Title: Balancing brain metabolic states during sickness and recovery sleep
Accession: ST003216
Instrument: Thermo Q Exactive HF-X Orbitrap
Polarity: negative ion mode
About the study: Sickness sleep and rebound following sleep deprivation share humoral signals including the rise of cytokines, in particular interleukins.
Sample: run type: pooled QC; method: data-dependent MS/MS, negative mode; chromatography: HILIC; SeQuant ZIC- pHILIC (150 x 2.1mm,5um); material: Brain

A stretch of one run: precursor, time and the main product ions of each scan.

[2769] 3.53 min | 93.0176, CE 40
65.0396 (323), 73.0114 (522), 74.9907 (999), 76.9876 (680)

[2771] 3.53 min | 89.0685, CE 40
71.0138 (999), 87.0088 (710)

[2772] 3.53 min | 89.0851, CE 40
71.0138 (999), 87.0088 (790)

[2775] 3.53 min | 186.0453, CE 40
71.0138 (44), 114.0243 (739), 115.0207 (211), 186.0455 (999)

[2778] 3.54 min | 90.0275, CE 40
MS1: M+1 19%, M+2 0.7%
50.4627 (13), 56.8219 (14), 64.4531 (15), 72.0171 (33), 88.0123 (25), 90.0276 (999)

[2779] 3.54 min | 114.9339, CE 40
71.0139 (10), 71.0502 (54), 97.9312 (220), 114.9340 (999)

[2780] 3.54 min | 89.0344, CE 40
59.0719 (215), 71.0138 (999), 87.0087 (692)

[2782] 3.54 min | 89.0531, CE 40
71.0138 (999), 87.0086 (846)

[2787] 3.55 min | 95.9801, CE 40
77.9695 (999), 78.9590 (125), 95.9802 (381)

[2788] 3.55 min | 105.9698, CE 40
59.9963 (999), 64.0191 (140), 65.0144 (202), 78.9590 (508), 105.9696 (33)

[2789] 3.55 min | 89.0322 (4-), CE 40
56.9167 (224), 61.0263 (281), 71.0138 (999), 73.2368 (230), 87.0086 (547), 176.2280 (231), 195.9295 (304), 199.8087 (299), 235.5119 (294)

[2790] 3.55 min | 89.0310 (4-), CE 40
50.9832 (205), 52.8442 (214), 58.2777 (237), 59.7842 (208), 62.4177 (208), 71.0136 (999), 80.5121 (231), 87.0085 (715), 108.8529 (248), 110.3186 (255), 119.0865 (234), 292.5613 (233), 311.1085 (236)

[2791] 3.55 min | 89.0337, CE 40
71.0138 (999), 87.0086 (821)

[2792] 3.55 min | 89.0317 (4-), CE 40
71.0138 (999), 87.0087 (761)

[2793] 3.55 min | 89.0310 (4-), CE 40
71.0138 (999), 87.0087 (696)

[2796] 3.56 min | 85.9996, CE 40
54.9896 (15), 69.0346 (13), 74.0483 (17), 85.9995 (999)

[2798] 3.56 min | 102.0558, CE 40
61.9880 (72), 73.0295 (503), 91.0067 (49), 102.0557 (999)

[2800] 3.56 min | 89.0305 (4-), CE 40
52.0144 (256), 71.0138 (999), 85.3692 (255), 87.0085 (931), 162.6003 (306), 180.9707 (278), 197.4592 (302), 344.8799 (330)

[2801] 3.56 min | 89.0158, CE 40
127.0984 (932), 167.7019 (936), 246.9890 (889), 267.1310 (804), 314.1830 (860), 628.0995 (840), 825.2648 (999), 1646.8400 (880)

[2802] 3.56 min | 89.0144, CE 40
71.0138 (999), 87.0086 (703)

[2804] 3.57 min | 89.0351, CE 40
71.0137 (999), 87.0087 (804)

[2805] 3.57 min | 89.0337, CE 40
71.0137 (999), 87.0086 (769)

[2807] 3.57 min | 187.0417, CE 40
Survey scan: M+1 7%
71.0137 (30), 115.0207 (686), 187.0418 (999)

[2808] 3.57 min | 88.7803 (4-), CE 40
59.3282 (205), 62.3790 (211), 71.0136 (999), 87.0082 (839), 247.2136 (231), 312.4081 (226), 332.1528 (223)

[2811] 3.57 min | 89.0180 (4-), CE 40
71.0137 (999), 87.0085 (873), 103.1836 (301), 207.0352 (273), 216.3322 (287), 264.8626 (317), 292.6540 (346)

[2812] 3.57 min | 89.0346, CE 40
71.0135 (999), 87.0083 (699)

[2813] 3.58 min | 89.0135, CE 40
71.0137 (999), 87.0087 (905)

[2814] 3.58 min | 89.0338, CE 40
71.0138 (999), 87.0087 (664)

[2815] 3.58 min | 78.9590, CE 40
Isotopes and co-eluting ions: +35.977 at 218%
78.9189 (48), 78.9590 (999)

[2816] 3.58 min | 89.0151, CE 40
71.0138 (999), 87.0087 (649)
